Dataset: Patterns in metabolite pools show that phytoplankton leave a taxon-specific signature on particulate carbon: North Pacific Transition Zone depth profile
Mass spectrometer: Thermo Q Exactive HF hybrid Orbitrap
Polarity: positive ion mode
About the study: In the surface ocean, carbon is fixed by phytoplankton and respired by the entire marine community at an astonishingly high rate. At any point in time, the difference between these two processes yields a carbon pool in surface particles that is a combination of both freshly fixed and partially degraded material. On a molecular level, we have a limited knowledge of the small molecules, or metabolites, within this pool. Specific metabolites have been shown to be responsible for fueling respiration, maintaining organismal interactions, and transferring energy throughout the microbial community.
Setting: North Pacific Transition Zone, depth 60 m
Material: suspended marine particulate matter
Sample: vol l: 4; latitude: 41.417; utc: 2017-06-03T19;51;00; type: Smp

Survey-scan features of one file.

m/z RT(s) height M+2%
60.058 1266 3.5e4 -
141.014 1266 3.3e4 -
440.996 1266 3.2e4 -
456.959 1268 3.3e4 -
60.064 1270 9.0e4 -
247.167 1270 3.3e4 -
139.028 1271 4.2e4 -
95.050 1273 7.5e4 -
710.880 1273 3.8e4 -
132.965 1274 2.2e5 -
209.070 1274 3.5e4 -
105.034 1274 3.2e4 -
313.176 1274 3.2e4 -
171.102 1278 3.2e4 -
64.016 1281 2.7e5 -
203.036 1281 3.4e4 -
115.095 1284 4.8e4 -
208.039 1285 3.9e4 -
221.023 1286 8.6e4 -
416.978 1286 4.2e4 -
64.016 1288 2.7e5 -
223.987 1289 4.6e4 -
227.499 1289 3.5e4 -
156.038 1290 3.2e4 -
181.051 1294 4.3e4 -
181.122 1294 3.5e4 -
414.980 1295 9.1e4 -
115.059 1295 5.8e4 -
123.007 1295 3.9e4 -
115.061 1297 5.2e4 -
267.976 1297 4.4e4 -
496.917 1297 3.7e4 -
109.101 1298 4.3e4 -
104.082 1300 7.9e4 -
155.107 1301 3.7e4 -
153.091 1303 3.3e4 -
169.046 1304 9.4e4 -
194.059 1304 8.2e4 -
144.052 1304 5.9e4 -
95.050 1305 6.3e4 -
243.016 1305 5.1e4 -
147.113 1305 3.5e4 -
816.824 1305 3.3e4 -
282.973 1306 3.4e4 -
121.966 1307 7.6e4 -
152.039 1308 7.1e4 -
543.941 1308 6.8e4 -
628.909 1308 4.2e4 -
249.185 1308 3.6e4 -
190.050 1308 3.4e4 -
203.036 1308 3.3e4 -
115.060 1309 4.6e4 -
120.091 1309 4.2e4 -
202.040 1313 5.0e4 -
124.004 1313 4.2e4 -
181.051 1313 3.8e4 -
167.107 1313 3.2e4 -
84.912 1314 4.6e4 -
181.048 1314 4.4e4 -
163.526 1314 3.8e4 -
164.611 1314 3.8e4 -
122.689 1314 3.7e4 -
123.393 1314 3.3e4 -
110.009 1314 5.4e4 -
280.999 1314 3.9e4 -
649.883 1317 5.9e4 -
126.035 1317 4.1e4 -
138.027 1318 2.3e5 -
102.022 1319 2.2e5 -
